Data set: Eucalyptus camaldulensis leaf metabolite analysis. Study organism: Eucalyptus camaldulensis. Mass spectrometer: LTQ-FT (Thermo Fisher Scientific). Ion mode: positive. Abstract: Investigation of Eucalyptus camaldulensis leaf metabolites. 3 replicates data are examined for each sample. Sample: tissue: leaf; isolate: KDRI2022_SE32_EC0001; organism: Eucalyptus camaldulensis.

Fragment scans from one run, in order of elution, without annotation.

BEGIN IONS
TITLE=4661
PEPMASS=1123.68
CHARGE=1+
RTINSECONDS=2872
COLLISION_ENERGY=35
863.51 2
898.62 2
948.60 2
994.58 8
1037.65 4
1061.84 2
1065.62 100
1066.62 3
1095.62 4
1105.64 24
END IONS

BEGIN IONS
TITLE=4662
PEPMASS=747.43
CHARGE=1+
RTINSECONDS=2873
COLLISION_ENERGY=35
251.21 2
469.23 100
470.36 1
519.34 76
520.47 1
585.30 2
END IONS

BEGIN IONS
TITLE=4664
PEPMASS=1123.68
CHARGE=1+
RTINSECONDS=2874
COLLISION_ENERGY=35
863.53 2
898.56 2
948.60 1
994.58 7
1037.67 4
1061.70 1
1065.63 100
1066.60 3
1095.64 4
1105.64 25
END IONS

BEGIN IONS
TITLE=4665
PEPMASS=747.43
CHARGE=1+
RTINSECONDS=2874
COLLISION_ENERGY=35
251.22 1
469.25 100
519.33 65
585.39 2
END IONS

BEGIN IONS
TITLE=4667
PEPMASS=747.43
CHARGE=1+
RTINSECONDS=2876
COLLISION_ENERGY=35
307.27 2
469.22 100
470.35 1
519.29 60
520.42 1
585.46 1
END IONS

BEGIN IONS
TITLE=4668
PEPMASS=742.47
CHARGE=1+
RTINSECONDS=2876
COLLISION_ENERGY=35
285.24 8
527.46 37
544.85 13
545.45 100
563.33 6
607.28 7
655.56 7
689.34 31
693.39 11
706.88 7
END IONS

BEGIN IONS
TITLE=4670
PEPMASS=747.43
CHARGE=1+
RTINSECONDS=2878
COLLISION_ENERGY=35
251.23 1
469.26 100
470.22 1
519.33 61
520.29 1
585.37 2
END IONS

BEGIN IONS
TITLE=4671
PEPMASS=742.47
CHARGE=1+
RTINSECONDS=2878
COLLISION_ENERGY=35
509.37 7
527.36 30
545.41 100
607.43 8
655.73 5
683.90 9
688.84 7
689.50 29
693.49 19
707.40 7
END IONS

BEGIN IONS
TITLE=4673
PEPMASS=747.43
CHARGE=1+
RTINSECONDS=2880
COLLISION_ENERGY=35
251.14 1
307.20 1
469.28 100
470.25 1
519.33 60
520.34 1
585.46 2
END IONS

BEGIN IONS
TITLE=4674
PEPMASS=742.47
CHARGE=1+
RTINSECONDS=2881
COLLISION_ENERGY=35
527.39 19
545.44 100
563.01 10
653.39 6
655.58 10
689.50 22
693.40 31
707.06 11
724.42 16
727.86 7
END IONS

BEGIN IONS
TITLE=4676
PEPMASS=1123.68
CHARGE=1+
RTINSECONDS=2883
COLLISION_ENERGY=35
863.42 3
898.49 2
948.68 2
994.56 7
1037.64 4
1061.69 1
1065.62 100
1066.60 3
1095.64 3
1105.66 23
END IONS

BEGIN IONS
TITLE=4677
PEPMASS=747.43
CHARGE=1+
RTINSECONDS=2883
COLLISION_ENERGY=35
251.16 1
307.24 1
469.24 100
470.32 1
519.30 67
520.48 1
585.41 2
729.47 1
END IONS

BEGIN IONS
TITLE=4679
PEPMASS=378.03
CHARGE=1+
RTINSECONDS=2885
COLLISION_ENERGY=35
309.98 100
END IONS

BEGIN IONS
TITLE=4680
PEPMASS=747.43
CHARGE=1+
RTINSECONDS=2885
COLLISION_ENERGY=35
251.23 2
307.12 1
469.24 100
519.31 68
520.46 2
585.29 2
729.36 2
END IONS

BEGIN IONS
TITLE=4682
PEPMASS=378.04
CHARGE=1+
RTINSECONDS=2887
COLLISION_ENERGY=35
309.97 100
END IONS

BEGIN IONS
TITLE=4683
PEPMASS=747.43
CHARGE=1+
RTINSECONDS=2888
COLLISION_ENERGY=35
251.21 2
469.27 100
470.38 2
519.35 80
520.43 2
585.39 3
700.93 1
729.38 4
END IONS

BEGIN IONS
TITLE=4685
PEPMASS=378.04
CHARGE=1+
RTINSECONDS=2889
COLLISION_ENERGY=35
309.96 100
END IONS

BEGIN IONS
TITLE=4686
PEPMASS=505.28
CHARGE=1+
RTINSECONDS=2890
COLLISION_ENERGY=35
251.27 11
255.14 4
287.27 19
369.27 6
437.13 7
447.27 5
449.29 5
461.14 6
469.11 100
487.23 62
END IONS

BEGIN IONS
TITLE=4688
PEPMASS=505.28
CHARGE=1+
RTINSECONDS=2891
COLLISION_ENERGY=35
251.16 7
287.13 11
365.63 7
433.52 5
436.23 4
447.27 8
461.26 5
469.10 100
486.60 6
487.24 51
END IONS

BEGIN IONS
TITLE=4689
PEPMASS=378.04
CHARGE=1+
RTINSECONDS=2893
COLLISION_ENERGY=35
309.94 100
END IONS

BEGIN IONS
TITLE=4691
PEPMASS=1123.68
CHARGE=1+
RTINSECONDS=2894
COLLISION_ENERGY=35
863.38 2
898.53 2
948.61 1
994.58 8
1037.62 4
1061.71 2
1065.61 100
1066.62 4
1095.63 4
1105.65 25
END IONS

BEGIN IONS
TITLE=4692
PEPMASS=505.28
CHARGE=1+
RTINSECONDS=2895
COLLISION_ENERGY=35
245.10 5
251.04 5
287.18 15
366.23 6
369.30 6
445.51 6
468.63 10
469.23 100
486.12 6
487.27 56
END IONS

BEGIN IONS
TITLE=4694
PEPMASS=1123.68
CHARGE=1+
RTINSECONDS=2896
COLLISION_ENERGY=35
863.50 3
898.63 2
948.63 1
994.61 7
1037.65 4
1061.67 2
1065.63 100
1066.62 3
1095.64 3
1105.67 25
END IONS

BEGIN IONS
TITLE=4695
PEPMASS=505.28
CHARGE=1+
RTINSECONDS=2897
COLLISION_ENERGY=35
251.10 4
287.18 7
343.24 5
417.33 4
437.19 9
459.14 6
461.44 5
469.20 100
486.66 5
487.35 36
END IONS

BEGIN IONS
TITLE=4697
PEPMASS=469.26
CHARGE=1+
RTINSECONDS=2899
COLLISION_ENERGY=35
159.13 4
193.11 9
195.03 100
201.25 8
219.17 28
231.17 3
245.13 3
251.14 60
287.21 12
451.19 7
END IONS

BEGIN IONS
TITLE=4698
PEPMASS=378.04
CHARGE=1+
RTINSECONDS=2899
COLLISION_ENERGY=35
309.95 100
END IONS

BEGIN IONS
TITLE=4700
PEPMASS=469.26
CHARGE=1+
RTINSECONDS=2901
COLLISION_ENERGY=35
159.14 4
193.04 8
195.06 100
201.25 7
219.20 29
231.19 2
245.28 3
251.05 57
287.19 10
451.16 6
END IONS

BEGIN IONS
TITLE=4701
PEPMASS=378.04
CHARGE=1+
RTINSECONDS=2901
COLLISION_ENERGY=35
309.95 100
END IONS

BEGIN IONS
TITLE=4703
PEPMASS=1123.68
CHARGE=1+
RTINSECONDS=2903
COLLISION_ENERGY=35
863.56 2
898.54 2
948.67 1
994.60 8
1037.65 4
1061.65 1
1065.61 100
1066.71 3
1095.63 4
1105.65 25
END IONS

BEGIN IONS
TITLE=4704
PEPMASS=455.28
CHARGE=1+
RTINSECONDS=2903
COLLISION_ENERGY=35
149.21 4
193.09 6
195.04 100
205.16 13
251.05 78
273.30 6
275.10 12
289.10 5
399.26 7
437.31 5
END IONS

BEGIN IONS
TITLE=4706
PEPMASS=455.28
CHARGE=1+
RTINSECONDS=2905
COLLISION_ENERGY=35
149.14 4
193.07 5
195.02 100
205.26 14
251.13 76
273.33 6
275.11 12
289.12 5
399.19 6
437.25 5
END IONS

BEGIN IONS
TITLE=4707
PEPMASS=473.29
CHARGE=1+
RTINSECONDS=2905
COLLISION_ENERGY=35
149.17 2
193.01 2
195.12 35
205.25 12
251.12 56
273.30 3
275.12 4
291.33 4
426.42 2
455.18 100
END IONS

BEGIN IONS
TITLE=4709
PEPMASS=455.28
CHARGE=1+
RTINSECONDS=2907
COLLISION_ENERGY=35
149.22 4
193.10 5
195.02 100
205.17 13
251.03 80
273.27 6
275.11 12
289.20 5
399.21 7
437.27 5
END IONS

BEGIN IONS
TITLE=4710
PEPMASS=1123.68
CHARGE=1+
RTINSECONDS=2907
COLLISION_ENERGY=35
863.52 2
898.62 2
948.66 1
994.58 8
1037.61 4
1061.70 1
1065.62 100
1066.70 3
1095.65 4
1105.64 25
END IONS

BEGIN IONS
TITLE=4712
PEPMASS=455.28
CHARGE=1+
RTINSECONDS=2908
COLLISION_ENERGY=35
149.18 4
193.04 6
195.08 100
205.20 14
251.05 75
273.23 6
275.10 12
289.18 5
399.25 8
437.22 5
END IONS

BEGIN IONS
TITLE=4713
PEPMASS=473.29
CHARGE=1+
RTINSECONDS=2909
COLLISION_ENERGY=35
149.21 1
193.07 2
195.05 36
205.17 14
251.11 57
273.23 3
275.14 3
291.33 4
399.25 1
455.20 100
END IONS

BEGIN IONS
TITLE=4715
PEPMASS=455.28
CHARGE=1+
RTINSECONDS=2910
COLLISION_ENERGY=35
149.21 5
193.01 6
195.03 100
205.23 14
251.03 81
273.25 6
275.10 14
289.08 6
399.33 8
437.25 4
END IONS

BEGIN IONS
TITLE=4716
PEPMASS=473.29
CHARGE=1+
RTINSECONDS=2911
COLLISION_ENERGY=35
149.21 1
193.00 2
195.04 32
205.21 12
251.06 52
273.37 3
275.18 3
291.26 4
455.18 100
END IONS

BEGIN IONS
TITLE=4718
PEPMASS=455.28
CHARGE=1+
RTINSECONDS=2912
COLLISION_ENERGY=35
149.16 4
193.10 6
195.04 100
205.15 13
251.13 76
273.30 7
275.12 12
289.11 5
399.22 7
437.32 5
END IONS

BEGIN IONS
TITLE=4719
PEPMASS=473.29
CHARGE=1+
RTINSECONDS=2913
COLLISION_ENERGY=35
149.22 2
193.06 2
195.05 36
205.19 13
251.12 58
273.30 3
275.19 4
291.27 3
399.23 1
455.19 100
END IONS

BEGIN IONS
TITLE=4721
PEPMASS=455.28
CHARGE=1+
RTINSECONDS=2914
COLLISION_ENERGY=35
149.14 3
193.12 6
195.05 100
205.25 12
251.07 76
273.33 5
275.20 12
289.19 5
399.28 7
437.25 5
END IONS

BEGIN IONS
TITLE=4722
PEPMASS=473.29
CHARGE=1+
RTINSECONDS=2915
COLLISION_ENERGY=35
149.17 1
193.05 2
195.06 34
205.25 13
251.05 56
273.23 3
275.19 3
291.26 4
399.32 1
455.20 100
END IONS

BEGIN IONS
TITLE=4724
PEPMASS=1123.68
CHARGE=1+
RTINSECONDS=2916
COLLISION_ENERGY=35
863.51 2
898.66 1
948.56 1
994.62 8
1037.64 4
1061.64 2
1065.58 100
1066.63 3
1095.67 3
1105.64 24
END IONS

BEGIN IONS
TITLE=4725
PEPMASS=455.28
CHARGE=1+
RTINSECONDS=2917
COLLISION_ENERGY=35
149.09 5
193.14 6
195.07 100
205.27 13
251.02 75
273.28 6
275.16 13
289.16 5
399.23 6
437.23 4
END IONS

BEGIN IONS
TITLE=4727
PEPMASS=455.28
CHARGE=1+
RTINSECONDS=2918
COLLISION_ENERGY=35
149.22 4
193.06 6
195.06 100
205.18 13
251.06 75
273.31 6
275.18 14
289.18 5
399.23 8
437.24 6
END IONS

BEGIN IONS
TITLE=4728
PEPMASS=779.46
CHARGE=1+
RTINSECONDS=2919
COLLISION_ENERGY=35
283.25 4
339.32 1
469.25 2
501.25 100
502.23 1
519.30 61
520.44 2
617.38 3
747.41 2
761.39 3
END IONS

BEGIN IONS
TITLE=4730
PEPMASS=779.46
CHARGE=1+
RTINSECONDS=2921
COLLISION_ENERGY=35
283.26 3
339.32 1
469.31 2
501.28 100
519.26 53
520.25 1
617.41 3
747.43 2
761.49 3
END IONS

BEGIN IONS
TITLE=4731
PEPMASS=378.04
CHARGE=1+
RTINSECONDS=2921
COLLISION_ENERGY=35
309.96 100
END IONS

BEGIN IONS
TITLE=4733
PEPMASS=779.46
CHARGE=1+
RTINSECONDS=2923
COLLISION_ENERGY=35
283.24 3
339.23 1
469.27 3
501.25 100
502.27 2
519.32 48
520.42 1
617.43 2
747.48 2
761.40 2
END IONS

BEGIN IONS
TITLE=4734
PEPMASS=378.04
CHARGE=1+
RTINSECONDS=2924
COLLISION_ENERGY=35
309.97 100
END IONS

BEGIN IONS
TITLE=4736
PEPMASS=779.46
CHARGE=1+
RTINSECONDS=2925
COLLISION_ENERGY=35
283.25 2
339.23 1
469.37 2
501.24 100
502.36 2
519.32 44
617.52 3
747.51 1
761.38 2
END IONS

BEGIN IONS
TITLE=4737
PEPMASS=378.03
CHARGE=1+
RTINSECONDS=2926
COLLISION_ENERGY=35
309.96 100
END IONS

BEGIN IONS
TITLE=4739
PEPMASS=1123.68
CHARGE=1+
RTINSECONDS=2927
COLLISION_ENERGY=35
863.48 3
898.55 2
948.64 1
994.56 8
1037.67 3
1061.72 2
1065.64 100
1066.67 4
1095.62 3
1105.65 25
END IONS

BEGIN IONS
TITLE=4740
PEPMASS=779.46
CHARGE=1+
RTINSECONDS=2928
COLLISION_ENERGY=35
283.21 3
339.33 1
469.28 3
501.24 100
502.29 2
519.32 43
520.23 1
617.46 2
747.48 2
761.41 3
END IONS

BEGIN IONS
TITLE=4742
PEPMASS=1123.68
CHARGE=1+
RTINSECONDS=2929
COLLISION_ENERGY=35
863.46 2
898.64 2
948.57 1
994.58 8
1037.65 4
1061.65 1
1065.62 100
1066.70 4
1095.63 4
1105.67 25
END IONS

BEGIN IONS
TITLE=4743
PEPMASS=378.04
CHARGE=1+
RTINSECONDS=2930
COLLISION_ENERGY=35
309.97 100
END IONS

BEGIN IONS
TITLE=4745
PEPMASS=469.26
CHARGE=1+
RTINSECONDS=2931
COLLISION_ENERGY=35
159.20 4
193.14 8
195.04 100
201.21 9
219.16 21
231.20 6
251.10 60
287.20 12
317.17 5
451.29 10
END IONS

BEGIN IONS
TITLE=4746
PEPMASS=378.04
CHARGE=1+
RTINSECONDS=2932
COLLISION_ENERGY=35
309.98 100
END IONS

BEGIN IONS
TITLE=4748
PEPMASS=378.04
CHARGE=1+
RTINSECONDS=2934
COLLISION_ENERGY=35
309.96 100
END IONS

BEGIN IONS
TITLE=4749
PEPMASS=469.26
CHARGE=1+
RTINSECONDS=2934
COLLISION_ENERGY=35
193.08 8
195.05 100
201.25 11
219.24 24
227.17 5
231.14 5
251.17 64
287.25 13
317.25 4
451.18 14
END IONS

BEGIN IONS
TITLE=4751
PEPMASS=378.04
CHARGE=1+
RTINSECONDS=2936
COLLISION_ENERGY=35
309.97 100
END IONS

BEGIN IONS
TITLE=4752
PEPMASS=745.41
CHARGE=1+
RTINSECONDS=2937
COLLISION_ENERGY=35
467.21 60
468.18 1
519.33 100
520.38 2
583.47 2
727.44 2
END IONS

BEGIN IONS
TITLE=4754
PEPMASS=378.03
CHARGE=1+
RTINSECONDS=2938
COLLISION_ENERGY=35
309.97 100
END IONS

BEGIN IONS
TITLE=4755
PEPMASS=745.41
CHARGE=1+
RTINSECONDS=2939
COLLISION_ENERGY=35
249.29 1
467.22 77
468.31 1
519.31 100
520.36 2
583.40 2
727.43 3
END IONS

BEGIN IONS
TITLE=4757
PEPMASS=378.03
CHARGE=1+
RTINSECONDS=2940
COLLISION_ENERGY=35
309.95 100
END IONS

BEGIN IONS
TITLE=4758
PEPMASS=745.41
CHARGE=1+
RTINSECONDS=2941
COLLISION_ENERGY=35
467.23 100
519.32 99
520.30 2
583.45 3
727.38 3
END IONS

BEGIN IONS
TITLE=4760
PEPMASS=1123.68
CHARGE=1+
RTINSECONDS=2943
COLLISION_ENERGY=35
863.52 2
898.64 2
948.57 1
994.57 7
1037.61 4
1061.67 1
1065.60 100
1066.69 4
1095.64 4
1105.65 25
END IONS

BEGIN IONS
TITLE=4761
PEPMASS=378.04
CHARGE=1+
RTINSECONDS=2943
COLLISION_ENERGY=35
309.97 100
END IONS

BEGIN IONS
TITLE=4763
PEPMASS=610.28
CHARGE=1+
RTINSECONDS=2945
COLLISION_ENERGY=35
195.11 15
365.26 10
368.21 10
397.24 86
398.25 35
436.11 15
448.22 100
449.24 37
577.29 19
578.28 11
END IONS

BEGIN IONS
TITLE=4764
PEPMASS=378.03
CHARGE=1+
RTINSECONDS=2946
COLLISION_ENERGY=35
309.97 100
END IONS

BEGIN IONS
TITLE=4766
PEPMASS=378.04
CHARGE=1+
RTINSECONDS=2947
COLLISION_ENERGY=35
309.97 100
END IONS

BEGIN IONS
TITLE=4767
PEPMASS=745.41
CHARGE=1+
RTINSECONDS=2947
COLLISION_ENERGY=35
467.23 100
519.30 68
520.42 1
583.37 2
727.45 4
END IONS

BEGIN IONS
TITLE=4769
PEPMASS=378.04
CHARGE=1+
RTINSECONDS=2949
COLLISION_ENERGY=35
309.98 100
END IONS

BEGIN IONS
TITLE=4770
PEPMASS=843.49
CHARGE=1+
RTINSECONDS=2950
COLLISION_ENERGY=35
519.37 2
533.37 15
551.31 17
605.37 2
716.44 2
727.41 2
745.42 7
757.39 100
797.49 12
825.44 32
END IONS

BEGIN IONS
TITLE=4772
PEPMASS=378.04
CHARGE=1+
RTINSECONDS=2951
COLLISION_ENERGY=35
309.98 100
END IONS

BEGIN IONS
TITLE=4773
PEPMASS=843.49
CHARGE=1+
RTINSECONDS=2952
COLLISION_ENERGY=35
519.35 2
533.39 17
551.31 19
565.37 3
716.41 3
745.45 7
757.46 100
785.47 2
797.51 22
825.45 33
END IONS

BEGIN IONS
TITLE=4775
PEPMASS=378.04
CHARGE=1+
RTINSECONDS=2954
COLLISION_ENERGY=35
309.96 100
END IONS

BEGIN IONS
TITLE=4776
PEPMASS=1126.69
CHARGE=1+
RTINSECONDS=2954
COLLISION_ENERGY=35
996.65 7
997.71 4
1039.66 3
1040.67 3
1066.55 11
1067.66 100
1068.64 68
1097.66 4
1107.63 25
1108.64 19
END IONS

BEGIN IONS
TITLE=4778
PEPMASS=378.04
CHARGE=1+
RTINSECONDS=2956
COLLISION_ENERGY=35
309.95 100
END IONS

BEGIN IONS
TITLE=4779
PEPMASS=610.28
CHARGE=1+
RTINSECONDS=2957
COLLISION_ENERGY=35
195.12 14
365.29 11
368.18 11
397.25 90
398.27 31
436.15 16
448.23 100
449.23 32
577.30 21
578.27 12
END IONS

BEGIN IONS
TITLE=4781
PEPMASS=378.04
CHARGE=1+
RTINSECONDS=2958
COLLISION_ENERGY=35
309.97 100
END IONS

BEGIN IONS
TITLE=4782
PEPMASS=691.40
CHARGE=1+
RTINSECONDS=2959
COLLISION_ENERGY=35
413.21 23
519.30 100
520.48 1
529.44 1
623.33 1
673.41 1
END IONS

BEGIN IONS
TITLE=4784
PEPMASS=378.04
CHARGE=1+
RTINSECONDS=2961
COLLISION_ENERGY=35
309.98 100
END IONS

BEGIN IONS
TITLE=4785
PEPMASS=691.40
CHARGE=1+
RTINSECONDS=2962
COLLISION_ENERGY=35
413.22 29
519.33 100
520.44 1
623.41 2
END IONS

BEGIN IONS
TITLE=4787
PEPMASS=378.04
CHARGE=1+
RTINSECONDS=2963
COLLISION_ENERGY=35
309.96 100
END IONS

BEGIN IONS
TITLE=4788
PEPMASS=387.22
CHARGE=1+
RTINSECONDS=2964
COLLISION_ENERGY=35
137.23 3
183.04 2
193.25 2
195.03 65
205.25 2
209.07 3
251.05 100
303.15 3
331.24 10
369.20 2
END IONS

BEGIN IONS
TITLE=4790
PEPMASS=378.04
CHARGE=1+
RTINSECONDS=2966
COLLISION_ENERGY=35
309.99 100
END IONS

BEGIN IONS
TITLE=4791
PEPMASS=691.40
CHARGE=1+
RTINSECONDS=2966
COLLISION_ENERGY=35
413.22 69
519.29 100
520.22 2
529.39 1
571.45 1
673.28 1
END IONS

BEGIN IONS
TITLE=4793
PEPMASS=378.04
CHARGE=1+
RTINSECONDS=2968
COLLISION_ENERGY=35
309.95 100
END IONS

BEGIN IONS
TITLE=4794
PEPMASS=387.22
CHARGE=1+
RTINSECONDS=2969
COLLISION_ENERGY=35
137.20 3
183.08 2
195.03 65
205.29 2
209.08 4
249.14 2
251.06 100
279.22 2
303.26 3
331.16 9
END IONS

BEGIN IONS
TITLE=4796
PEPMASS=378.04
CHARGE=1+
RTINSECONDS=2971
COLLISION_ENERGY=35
309.96 100
END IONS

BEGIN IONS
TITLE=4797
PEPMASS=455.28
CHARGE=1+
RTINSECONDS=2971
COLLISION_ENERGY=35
149.20 2
191.18 2
195.02 3
205.18 11
217.17 7
233.14 10
251.10 100
303.11 2
399.27 6
437.33 2
END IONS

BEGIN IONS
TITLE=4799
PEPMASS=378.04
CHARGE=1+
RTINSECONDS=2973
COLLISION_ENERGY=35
309.95 100
END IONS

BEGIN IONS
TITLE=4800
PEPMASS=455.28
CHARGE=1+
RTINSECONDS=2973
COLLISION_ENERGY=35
149.21 2
191.05 2
195.09 1
205.18 10
217.27 8
233.06 10
251.11 100
303.16 2
399.28 6
437.26 2
END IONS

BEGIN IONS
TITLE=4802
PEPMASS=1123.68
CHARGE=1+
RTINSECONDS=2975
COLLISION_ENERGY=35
863.45 3
898.55 1
948.60 1
994.60 7
1037.65 4
1061.68 1
1065.62 100
1066.68 4
1095.63 3
1105.66 24
END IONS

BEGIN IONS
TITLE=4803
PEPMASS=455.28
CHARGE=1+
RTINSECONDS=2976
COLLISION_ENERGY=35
149.25 2
191.19 2
205.17 10
217.28 8
233.18 10
251.11 100
303.23 2
331.15 1
399.27 6
437.29 2
END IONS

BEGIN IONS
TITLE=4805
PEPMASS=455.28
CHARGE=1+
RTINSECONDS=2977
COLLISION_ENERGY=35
149.17 2
191.16 2
195.14 1
205.24 11
217.19 8
233.15 10
251.11 100
303.26 2
399.27 6
437.37 2
END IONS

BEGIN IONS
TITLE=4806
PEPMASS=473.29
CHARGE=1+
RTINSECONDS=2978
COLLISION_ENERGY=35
205.25 6
217.21 2
233.20 4
251.18 48
389.24 1
455.19 100
END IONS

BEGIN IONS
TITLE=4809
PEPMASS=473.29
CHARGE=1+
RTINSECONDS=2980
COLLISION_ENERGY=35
167.10 1
205.16 5
217.27 2
233.13 4
251.10 45
389.26 1
455.18 100
END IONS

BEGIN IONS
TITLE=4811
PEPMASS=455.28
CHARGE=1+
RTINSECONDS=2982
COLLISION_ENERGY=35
149.13 2
161.13 1
191.07 2
205.19 11
217.19 8
233.13 10
251.10 100
303.21 2
399.20 7
437.27 2
END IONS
